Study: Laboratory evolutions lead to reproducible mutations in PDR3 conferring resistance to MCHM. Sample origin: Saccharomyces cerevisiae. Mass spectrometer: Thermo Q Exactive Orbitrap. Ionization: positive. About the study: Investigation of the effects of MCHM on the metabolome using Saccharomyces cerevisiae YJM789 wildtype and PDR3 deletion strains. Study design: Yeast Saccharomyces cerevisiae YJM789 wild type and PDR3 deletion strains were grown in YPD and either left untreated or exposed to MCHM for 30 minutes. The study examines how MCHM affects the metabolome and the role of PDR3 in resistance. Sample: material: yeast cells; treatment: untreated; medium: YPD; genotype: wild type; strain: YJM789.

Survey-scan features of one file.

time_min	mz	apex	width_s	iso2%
3.81	137.038	5.1e5	11	-
3.81	311.147	1.6e5	39	-
3.81	171.025	1.6e5	34	-
3.81	126.030	1.2e5	11	-
3.81	103.533	1.2e5	11	-
3.81	96.961	9.5e4	14	-
3.81	247.965	9.4e4	9	-
3.82	167.999	1.5e6	12	-
3.82	125.530	1.3e6	10	-
3.82	190.993	6.7e5	49	-
3.82	218.994	5.5e5	34	-
3.82	285.457	3.6e5	29	-
3.82	90.092	1.9e5	44	-
3.82	128.951	1.9e5	37	-
3.82	294.462	1.5e5	27	-
3.82	193.007	1.5e5	14	-
3.82	122.543	1.5e5	17	-
3.82	285.660	1.4e5	4	-
3.82	117.025	1.4e5	15	-
3.82	199.996	1.2e5	12	-
3.82	242.894	1.1e5	6	-
3.82	194.022	1.0e5	25	-
3.82	117.026	9.8e4	9	-
3.82	94.574	9.0e4	10	-
3.82	393.917	8.1e4	13	-
3.83	227.983	1.1e6	67	-
3.83	90.009	3.3e5	10	-
3.83	145.035	3.2e5	41	-
3.83	264.944	3.1e5	31	-
3.83	169.998	2.2e5	32	-
3.83	177.967	1.5e5	28	-
3.83	247.943	1.3e5	11	-
3.83	159.965	1.1e5	6	-
3.83	225.030	1.0e5	10	-
3.83	110.004	9.4e4	13	-
3.83	163.998	9.0e4	10	-
3.83	246.659	8.8e4	5	-
3.83	217.004	8.7e4	11	-
3.85	171.035	6.9e5	45	-
3.85	91.024	6.8e5	11	-
3.85	162.046	4.1e5	29	-
3.85	260.996	3.7e5	31	-
3.85	192.004	2.4e5	29	-
3.85	168.999	1.9e5	14	-
3.85	276.897	1.2e5	21	-
3.85	110.037	1.1e5	13	-
3.85	272.951	1.0e5	7	-
3.85	198.018	1.0e5	16	-
3.85	115.522	9.9e4	6	-
3.85	192.977	7.8e4	5	-
3.86	219.970	4.0e5	38	-
3.86	251.960	2.2e5	35	-
3.86	281.136	1.5e5	29	-
3.86	305.994	1.2e5	34	-
3.86	205.962	1.2e5	34	-
3.86	197.021	1.0e5	14	-
3.86	299.913	1.0e5	11	-
3.86	164.995	9.1e4	16	-
3.87	110.017	3.2e5	12	-
3.87	94.547	3.1e5	4	-
3.87	190.999	1.7e5	21	-
3.87	204.025	1.5e5	28	-
3.87	318.851	1.4e5	5	-
3.87	154.486	1.1e5	10	-
3.87	182.004	9.4e4	5	-
3.87	339.035	9.2e4	10	-
3.87	238.016	7.9e4	6	-
3.87	160.079	7.5e4	20	-
3.89	251.950	1.8e5	14	-
3.89	315.406	1.8e5	6	-
3.89	315.657	1.5e5	11	-
3.89	280.002	1.4e5	11	-
3.89	205.025	1.3e5	30	-
3.89	253.953	1.0e5	8	-
3.89	205.017	1.0e5	22	-
3.89	202.510	9.9e4	9	-
3.89	172.988	8.4e4	6	-
3.89	157.006	8.0e4	6	-
3.90	276.181	2.8e5	38	-
3.90	110.017	2.6e5	13	-
3.90	61.034	1.8e5	27	-
3.90	211.004	1.7e5	28	-
3.90	307.412	1.2e5	5	-
3.90	248.148	1.2e5	14	-
3.90	181.052	1.2e5	23	-
3.90	209.999	1.2e5	14	-
3.90	180.022	9.1e4	19	-
3.90	187.022	7.8e4	6	-
3.90	246.134	6.7e4	6	-
3.90	243.027	6.7e4	6	-
3.92	194.118	5.5e5	39	-
3.92	132.066	4.1e5	49	-
3.92	209.946	1.8e5	22	-
3.92	253.963	1.7e5	22	-
3.92	246.989	1.7e5	31	-
3.92	125.071	1.1e5	15	-
3.92	156.102	1.1e5	9	-
3.92	243.159	9.9e4	26	-
3.92	127.087	9.7e4	18	-
3.92	158.081	8.8e4	13	-
